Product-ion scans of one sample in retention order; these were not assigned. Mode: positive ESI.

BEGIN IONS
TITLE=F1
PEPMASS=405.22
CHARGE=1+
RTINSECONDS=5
173.54 11
173.55 6
192.07 4
220.09 14
247.05 6
253.07 8
264.07 6
275.07 8
282.10 18
292.09 23
309.11 34
310.12 58
319.11 36
320.12 9
327.14 26
337.14 100
338.14 14
341.14 15
355.16 11
360.17 8
364.15 12
382.18 68
END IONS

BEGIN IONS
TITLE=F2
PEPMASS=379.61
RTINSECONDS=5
71.16 7
105.14 4
173.54 2
204.28 5
232.31 84
233.31 13
250.33 100
251.34 17
277.17 2
379.58 6
END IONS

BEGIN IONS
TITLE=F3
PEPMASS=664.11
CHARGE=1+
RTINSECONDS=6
82.56 5
127.75 6
173.54 35
173.55 16
215.75 5
237.57 4
257.49 5
269.02 4
300.28 5
332.40 5
370.19 5
383.52 14
439.64 52
440.64 11
495.76 100
496.76 31
504.62 5
551.88 68
552.88 23
607.99 63
609.00 22
664.11 41
END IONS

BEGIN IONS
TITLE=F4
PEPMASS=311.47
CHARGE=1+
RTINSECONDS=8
81.15 4
83.17 4
93.54 4
111.15 4
135.18 86
145.87 3
153.21 6
161.26 100
162.26 3
173.54 10
173.55 9
177.23 12
181.23 4
208.22 6
209.32 59
237.35 44
255.35 4
255.38 9
270.55 6
289.20 4
293.47 6
311.47 85
END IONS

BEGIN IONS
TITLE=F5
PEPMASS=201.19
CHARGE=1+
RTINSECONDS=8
57.00 3
60.10 3
73.01 5
91.04 2
114.08 9
115.06 2
116.09 17
132.11 100
133.09 4
134.12 8
150.13 58
155.14 3
156.13 7
160.13 18
173.17 8
178.13 5
178.16 23
201.17 3
END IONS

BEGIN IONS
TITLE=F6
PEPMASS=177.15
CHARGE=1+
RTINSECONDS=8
55.99 70
60.10 8
73.01 15
91.04 19
93.16 8
97.06 30
105.09 12
107.19 12
113.09 15
115.09 100
119.06 9
121.15 9
121.22 18
129.08 12
133.11 13
136.08 30
136.16 14
149.17 95
173.55 8
177.15 20
177.27 7
177.34 25
END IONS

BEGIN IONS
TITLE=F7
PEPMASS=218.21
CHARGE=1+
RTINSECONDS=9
55.99 20
60.10 3
91.04 6
97.06 6
105.09 10
108.06 3
115.09 99
129.08 6
132.10 3
133.11 19
136.08 11
138.12 8
147.11 3
149.12 5
154.09 3
154.11 9
167.15 9
173.54 4
177.15 100
195.18 68
208.22 7
218.21 7
END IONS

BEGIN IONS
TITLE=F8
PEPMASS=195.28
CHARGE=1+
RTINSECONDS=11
69.11 2
72.01 13
73.01 24
89.15 8
90.04 3
91.04 17
110.07 3
110.18 10
112.08 3
113.08 18
114.08 58
115.09 3
131.11 12
132.11 40
138.20 62
149.14 4
150.13 3
155.14 4
177.15 3
177.34 2
195.28 100
195.31 4
END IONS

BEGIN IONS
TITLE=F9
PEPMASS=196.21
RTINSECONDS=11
73.01 37
91.04 23
109.07 3
114.08 100
132.11 24
155.14 4
END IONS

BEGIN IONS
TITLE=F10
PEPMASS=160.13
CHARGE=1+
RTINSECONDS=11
57.00 13
60.10 9
71.03 5
73.01 25
89.06 2
90.05 2
91.04 14
109.07 3
114.08 27
116.09 10
132.11 100
134.12 5
150.13 59
155.14 4
160.13 3
END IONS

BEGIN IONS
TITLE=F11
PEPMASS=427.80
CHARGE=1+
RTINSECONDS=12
71.16 83
83.13 8
83.17 4
85.19 75
86.19 4
96.11 3
99.22 5
101.16 70
111.15 73
116.15 3
129.18 100
130.19 5
147.21 62
148.22 5
173.54 5
173.55 7
269.48 48
287.51 7
427.80 4
END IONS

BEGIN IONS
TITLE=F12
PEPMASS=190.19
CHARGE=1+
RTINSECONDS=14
65.10 4
91.04 7
108.06 3
111.15 2
121.15 11
121.16 4
126.09 3
131.10 5
134.09 3
149.12 23
149.17 100
167.15 54
173.55 3
190.19 8
190.31 3
END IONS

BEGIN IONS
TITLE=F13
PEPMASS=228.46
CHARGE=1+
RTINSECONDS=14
55.99 8
57.13 7
95.18 13
101.06 10
102.07 13
114.08 25
115.09 11
118.15 6
119.09 23
120.09 81
126.14 21
142.10 11
142.12 5
143.13 6
146.10 15
146.17 14
164.10 24
164.13 39
173.54 15
199.22 5
228.26 10
228.46 100
END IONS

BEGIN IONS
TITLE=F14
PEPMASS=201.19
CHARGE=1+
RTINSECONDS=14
57.00 3
60.10 3
73.01 5
91.04 2
114.08 7
116.09 17
132.11 100
134.12 7
150.13 57
155.14 4
156.13 4
160.13 19
173.17 11
178.13 3
178.16 25
201.19 3
END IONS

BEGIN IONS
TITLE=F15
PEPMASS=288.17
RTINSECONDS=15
173.03 3
173.54 3
181.07 6
191.06 14
202.06 3
209.09 100
219.08 3
227.12 38
237.11 30
247.11 10
255.14 6
265.14 34
283.16 5
END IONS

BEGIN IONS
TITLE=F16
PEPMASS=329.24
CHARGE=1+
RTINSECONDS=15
99.08 9
209.09 15
227.12 81
228.12 2
237.11 9
247.11 2
250.16 6
255.14 37
265.14 34
278.18 3
283.16 100
284.17 5
288.17 3
306.20 8
END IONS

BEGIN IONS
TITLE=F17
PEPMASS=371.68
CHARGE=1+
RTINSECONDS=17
69.85 6
71.16 21
83.13 7
83.17 5
91.15 12
101.16 50
111.15 71
129.18 100
130.19 6
136.96 5
147.21 73
148.22 5
159.55 5
165.87 5
173.54 19
235.12 5
247.16 6
259.45 6
285.29 9
307.12 5
307.19 8
355.42 7
END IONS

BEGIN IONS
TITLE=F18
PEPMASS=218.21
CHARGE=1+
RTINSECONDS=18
91.04 4
115.09 11
116.09 5
116.09 17
132.10 100
134.12 9
150.13 67
160.13 33
163.15 4
173.17 15
173.54 8
174.16 11
175.17 6
177.15 6
178.15 5
178.16 34
191.18 9
191.20 24
195.18 8
196.18 14
201.19 5
203.34 9
END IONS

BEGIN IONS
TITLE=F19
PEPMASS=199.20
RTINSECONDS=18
55.00 5
55.11 9
71.01 5
72.12 9
74.17 99
83.17 7
100.17 26
112.08 7
114.10 41
116.08 10
130.11 100
132.13 4
148.14 20
158.13 30
158.15 25
158.31 19
173.54 5
176.16 8
181.19 6
199.22 8
199.37 5
199.38 30
END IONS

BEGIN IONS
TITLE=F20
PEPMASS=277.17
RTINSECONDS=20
111.98 9
146.02 18
164.05 87
171.31 4
173.54 5
173.55 5
174.04 64
182.08 8
187.09 5
192.07 100
196.07 5
198.09 6
210.10 4
214.10 5
215.11 12
224.09 11
236.10 67
242.12 4
254.13 94
259.14 8
277.17 31
277.49 4
END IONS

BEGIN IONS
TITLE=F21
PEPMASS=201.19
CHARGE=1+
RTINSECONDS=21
57.00 3
60.10 3
73.01 4
91.04 2
114.08 5
116.09 16
132.10 100
134.12 8
150.13 56
155.14 3
156.13 3
160.13 18
173.17 11
178.16 24
201.19 3
END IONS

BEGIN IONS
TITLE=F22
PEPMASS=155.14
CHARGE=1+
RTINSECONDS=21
71.03 3
73.01 90
73.15 4
91.04 73
109.07 10
114.08 100
114.20 2
132.10 28
155.14 2
155.31 7
END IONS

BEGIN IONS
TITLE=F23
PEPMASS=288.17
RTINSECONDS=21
173.54 5
181.07 5
208.22 2
209.09 17
227.12 100
237.11 6
250.16 7
255.14 27
265.14 9
283.16 31
END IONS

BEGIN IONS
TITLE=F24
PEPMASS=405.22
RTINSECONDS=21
91.21 6
135.91 6
149.17 6
173.54 9
173.55 8
202.06 10
220.09 8
247.05 7
264.07 11
275.07 12
291.08 6
292.09 44
309.11 33
310.12 17
319.11 100
320.12 25
337.14 52
338.14 10
341.14 7
364.15 61
365.16 6
382.18 23
END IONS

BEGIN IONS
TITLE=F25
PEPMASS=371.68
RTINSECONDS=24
67.99 6
71.16 21
83.13 9
91.15 6
93.26 6
101.16 55
111.15 66
123.73 6
127.29 6
129.18 100
130.19 7
131.08 6
142.52 5
147.21 86
173.54 8
173.55 10
207.09 5
235.12 6
242.67 6
285.29 11
307.19 7
361.20 7
END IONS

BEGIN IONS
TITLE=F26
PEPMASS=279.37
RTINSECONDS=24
57.13 4
71.16 1
81.15 2
95.14 1
149.17 37
151.21 2
152.22 1
166.25 3
167.26 3
173.54 3
184.08 1
201.25 2
219.27 44
220.28 1
256.13 1
279.37 100
279.47 1
279.49 8
279.51 2
END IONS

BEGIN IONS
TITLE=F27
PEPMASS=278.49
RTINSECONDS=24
57.13 4
63.23 2
113.98 3
116.08 5
148.34 2
149.17 48
151.21 37
164.05 2
166.05 3
166.25 90
167.26 2
170.10 3
173.55 3
178.65 2
193.07 2
201.25 19
214.13 4
214.15 2
219.27 64
254.13 3
256.13 4
278.49 100
END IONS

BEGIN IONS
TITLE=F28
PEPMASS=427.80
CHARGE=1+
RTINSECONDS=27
71.16 86
81.15 4
83.13 7
85.19 90
96.95 3
99.22 8
101.16 64
111.15 5
111.15 89
129.18 100
130.19 7
147.21 83
148.21 4
160.20 5
173.54 11
173.55 6
210.19 3
269.48 60
270.48 9
287.51 14
349.02 4
427.81 5
END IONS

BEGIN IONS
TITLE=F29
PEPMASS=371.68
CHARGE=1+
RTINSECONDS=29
71.16 25
83.13 9
83.84 5
87.77 5
91.15 11
96.32 6
100.44 5
101.16 65
111.15 72
129.18 100
133.64 6
147.21 89
173.54 31
220.38 6
227.12 6
285.29 9
356.42 8
END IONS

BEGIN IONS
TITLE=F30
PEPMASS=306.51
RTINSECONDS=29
137.20 100
138.20 2
170.32 3
171.31 6
173.54 5
182.33 2
191.06 4
209.09 21
227.12 8
237.11 10
243.13 2
247.11 4
255.14 4
256.14 5
265.14 19
END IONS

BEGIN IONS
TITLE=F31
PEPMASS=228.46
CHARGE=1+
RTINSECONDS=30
57.13 5
60.10 7
92.05 5
114.08 13
115.09 6
119.09 23
120.09 56
126.14 12
132.10 9
142.12 6
146.17 8
158.15 5
160.15 6
164.10 6
164.13 27
164.20 6
173.54 7
173.55 5
182.13 9
210.37 8
228.26 6
228.46 100
END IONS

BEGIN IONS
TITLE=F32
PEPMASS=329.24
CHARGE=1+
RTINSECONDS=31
99.08 31
173.55 10
177.16 5
195.08 17
205.08 47
205.09 15
223.10 30
227.12 8
229.12 6
241.13 5
249.15 7
255.14 7
267.14 22
267.18 8
268.16 8
284.17 4
285.17 100
286.17 6
291.20 9
308.21 10
309.21 11
309.23 6
END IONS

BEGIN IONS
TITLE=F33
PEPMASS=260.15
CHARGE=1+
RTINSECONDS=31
58.58 7
89.26 6
116.09 18
132.11 92
148.15 7
150.13 59
160.13 65
173.17 39
173.54 10
173.55 9
178.16 87
178.16 11
181.07 7
191.18 14
191.20 100
196.18 7
209.09 15
209.21 7
214.10 7
219.22 14
227.12 41
255.14 14
END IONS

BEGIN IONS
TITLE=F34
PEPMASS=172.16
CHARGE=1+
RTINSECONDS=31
55.11 7
57.13 5
72.00 21
72.12 13
73.01 10
73.12 8
89.16 10
90.03 20
91.04 10
93.13 6
108.06 53
109.21 5
114.08 5
126.09 28
131.10 100
149.12 67
167.15 5
172.16 4
172.25 5
172.28 9
172.32 18
172.34 17
END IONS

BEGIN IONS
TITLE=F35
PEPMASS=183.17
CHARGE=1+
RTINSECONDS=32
57.00 13
59.99 3
73.01 19
91.04 12
109.07 2
114.08 100
119.09 14
132.11 58
142.10 13
142.12 5
155.14 9
160.13 21
END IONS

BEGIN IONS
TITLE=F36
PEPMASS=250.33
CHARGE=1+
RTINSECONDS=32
95.14 3
99.08 4
104.15 2
105.14 28
124.10 10
145.13 3
147.19 2
150.09 3
150.11 3
168.12 3
168.13 9
173.54 3
177.25 7
186.11 2
186.16 5
186.19 2
191.18 4
203.27 7
204.28 39
222.31 5
232.31 100
250.33 33
END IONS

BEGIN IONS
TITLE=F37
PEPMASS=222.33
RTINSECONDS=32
55.00 8
58.12 18
71.01 5
91.14 9
96.07 8
97.07 4
112.08 100
113.08 10
119.17 16
130.11 20
135.18 10
140.10 53
141.10 9
149.21 3
158.13 21
159.13 7
163.20 7
173.54 4
178.30 10
199.17 3
222.33 33
222.41 8
END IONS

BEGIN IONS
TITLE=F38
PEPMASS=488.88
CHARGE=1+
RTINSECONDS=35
74.93 4
99.08 3
105.25 4
109.21 7
114.09 4
116.13 4
127.24 20
131.97 5
155.17 4
167.40 4
173.55 17
187.28 4
264.81 4
284.81 5
327.58 100
328.58 20
407.20 5
429.34 5
459.35 4
467.55 4
467.60 4
471.78 6
END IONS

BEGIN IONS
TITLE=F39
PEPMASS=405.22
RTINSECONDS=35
68.17 6
91.17 6
127.24 8
149.17 10
173.54 14
173.55 15
220.09 15
275.07 8
282.10 14
283.53 7
292.09 12
299.12 6
309.11 27
310.12 45
319.11 30
320.12 7
327.14 18
337.14 100
338.14 16
355.17 14
360.17 7
382.18 67
END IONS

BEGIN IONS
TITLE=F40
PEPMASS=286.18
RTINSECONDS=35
57.13 10
95.18 8
103.37 7
173.54 19
179.07 10
189.06 15
190.19 7
200.07 7
207.09 100
208.09 9
209.15 7
217.11 25
225.12 41
227.18 17
232.53 6
235.12 20
245.11 16
245.13 22
251.45 24
263.14 49
269.48 10
281.18 6
END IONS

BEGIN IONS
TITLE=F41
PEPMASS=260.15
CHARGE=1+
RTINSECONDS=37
78.23 5
116.09 22
132.11 100
134.12 5
150.11 7
150.13 49
160.13 43
165.41 5
173.17 36
173.54 23
175.71 5
178.16 78
191.18 13
191.20 91
201.20 9
209.09 10
209.21 6
215.24 5
219.22 12
227.12 47
250.16 9
255.14 15
END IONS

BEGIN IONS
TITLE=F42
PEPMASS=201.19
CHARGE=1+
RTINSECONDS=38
57.00 3
60.10 3
73.01 5
91.04 2
114.08 6
116.09 17
132.10 100
134.12 9
150.13 61
155.14 4
156.13 3
160.13 19
173.17 11
178.13 2
178.16 24
201.19 3
END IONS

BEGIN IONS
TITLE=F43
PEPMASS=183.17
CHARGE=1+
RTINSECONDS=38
57.00 16
73.01 11
91.04 9
98.07 6
114.08 100
119.06 2
119.09 7
132.11 17
142.10 18
142.12 2
160.13 8
END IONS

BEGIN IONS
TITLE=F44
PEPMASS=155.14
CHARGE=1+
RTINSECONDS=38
73.01 92
73.15 4
91.04 79
109.07 18
114.08 100
132.10 66
150.13 6
155.14 8
155.31 7
END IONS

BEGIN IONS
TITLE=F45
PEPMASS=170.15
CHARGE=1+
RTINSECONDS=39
55.99 33
92.14 5
93.15 9
97.06 28
106.06 2
109.54 2
115.09 100
129.08 56
129.10 3
138.12 4
147.11 16
170.15 2
170.23 5
170.26 35
END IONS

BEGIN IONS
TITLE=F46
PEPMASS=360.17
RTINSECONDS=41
61.09 6
163.24 14
173.55 21
227.12 10
237.11 12
247.05 100
248.05 9
255.14 32
265.08 23
275.07 24
288.12 6
289.13 8
293.10 12
299.12 35
309.11 59
319.11 23
327.14 57
337.14 79
339.71 5
350.18 7
355.17 9
360.17 8
END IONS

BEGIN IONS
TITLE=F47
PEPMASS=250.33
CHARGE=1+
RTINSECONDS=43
85.04 4
91.07 7
91.55 2
95.14 3
99.08 3
104.15 4
105.14 28
124.10 10
145.13 2
168.13 4
173.55 7
177.25 7
186.16 7
203.27 11
204.22 2
204.28 41
209.29 2
209.36 2
222.31 9
232.31 100
233.31 3
250.33 38
END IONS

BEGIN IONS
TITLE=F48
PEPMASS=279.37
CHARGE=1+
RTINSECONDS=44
57.13 4
81.03 4
81.15 2
91.07 11
95.18 1
149.17 36
151.21 1
152.22 2
166.25 3
167.26 2
168.86 1
173.22 1
173.54 3
201.25 10
219.27 37
220.12 1
221.15 1
279.37 100
279.43 1
279.47 1
279.49 7
279.51 2
END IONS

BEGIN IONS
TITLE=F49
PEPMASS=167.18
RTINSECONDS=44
57.02 8
57.09 9
75.12 4
85.04 100
103.07 24
121.10 13
126.11 5
144.14 5
149.17 4
167.27 2
END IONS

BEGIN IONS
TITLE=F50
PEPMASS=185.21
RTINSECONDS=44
57.02 5
85.04 100
98.09 2
103.07 25
116.12 3
117.09 5
118.10 7
121.10 9
126.11 8
144.14 16
162.17 8
173.54 2
185.30 13
END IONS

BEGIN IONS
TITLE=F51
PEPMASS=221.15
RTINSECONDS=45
59.09 2
59.87 3
85.04 4
91.07 100
91.58 2
95.18 3
98.09 12
116.12 25
133.23 3
134.15 36
142.71 3
152.17 16
157.18 10
161.25 3
161.29 3
162.17 5
164.57 3
166.66 3
173.54 5
173.55 9
221.33 7
221.37 4
END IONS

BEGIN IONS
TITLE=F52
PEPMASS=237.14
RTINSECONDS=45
54.22 5
61.19 5
68.96 6
75.66 5
83.17 6
91.07 100
95.18 5
99.83 6
107.03 5
108.45 5
127.10 6
129.12 5
132.08 6
149.34 5
155.06 14
173.15 21
173.55 18
178.24 5
191.18 16
196.29 10
237.35 18
237.38 10
END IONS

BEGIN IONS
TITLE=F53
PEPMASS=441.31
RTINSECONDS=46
91.07 100
159.12 52
227.18 40
237.14 8
305.20 6
END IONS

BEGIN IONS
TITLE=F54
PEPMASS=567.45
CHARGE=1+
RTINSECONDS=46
91.07 26
159.12 39
227.18 100
228.18 5
295.23 5
363.29 22
364.29 3
431.34 5
END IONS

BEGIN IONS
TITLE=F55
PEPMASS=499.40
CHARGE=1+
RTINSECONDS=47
91.07 50
159.12 50
227.18 100
228.18 5
363.29 7
END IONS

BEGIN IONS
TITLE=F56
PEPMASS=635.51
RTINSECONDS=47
91.07 26
159.12 36
173.55 2
227.18 100
228.18 3
295.23 5
363.29 26
364.29 2
431.34 14
END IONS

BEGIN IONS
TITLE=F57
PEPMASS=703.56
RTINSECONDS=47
91.07 21
159.12 32
227.18 100
228.18 4
295.23 6
363.29 28
431.34 20
END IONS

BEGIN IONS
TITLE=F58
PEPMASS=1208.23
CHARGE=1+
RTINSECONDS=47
159.12 8
173.54 100
227.18 38
228.18 11
239.73 6
289.31 10
363.29 15
397.40 8
431.34 14
527.68 7
547.70 6
571.69 21
572.69 27
639.75 7
640.75 16
661.75 10
662.75 21
798.86 17
844.91 12
933.96 6
934.97 15
1071.09 6
END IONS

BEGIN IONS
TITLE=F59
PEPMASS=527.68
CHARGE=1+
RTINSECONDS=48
203.25 2
365.47 98
366.47 16
527.68 100
END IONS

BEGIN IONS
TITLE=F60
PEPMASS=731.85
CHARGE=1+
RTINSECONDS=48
173.54 5
267.31 17
289.32 12
297.35 2
349.40 2
365.47 51
366.47 9
451.53 3
527.64 3
527.68 100
528.69 30
549.69 13
550.69 5
571.69 15
572.70 5
639.75 18
640.75 6
END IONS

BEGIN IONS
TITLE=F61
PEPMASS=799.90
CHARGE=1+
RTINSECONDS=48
267.31 8
289.31 16
290.32 2
349.39 4
365.47 61
366.47 13
451.53 6
527.68 100
528.69 34
549.69 5
550.69 2
571.69 30
572.69 9
617.74 4
618.74 2
639.74 8
640.75 3
661.75 4
707.80 8
708.80 5
END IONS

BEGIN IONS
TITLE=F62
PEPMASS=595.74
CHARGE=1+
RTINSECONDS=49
267.31 3
365.47 45
366.47 7
527.68 100
528.69 27
549.69 3
END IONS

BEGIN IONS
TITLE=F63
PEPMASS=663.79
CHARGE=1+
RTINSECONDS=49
173.55 2
365.47 46
366.47 7
527.68 100
528.69 24
END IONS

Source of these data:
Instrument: Orbitrap ID-X
Run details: run type: pooled QC; method: Orbitrap ID-X, positive mode, MS2
Study: DOM Interlab-LCMS 2021 - lab13
Repository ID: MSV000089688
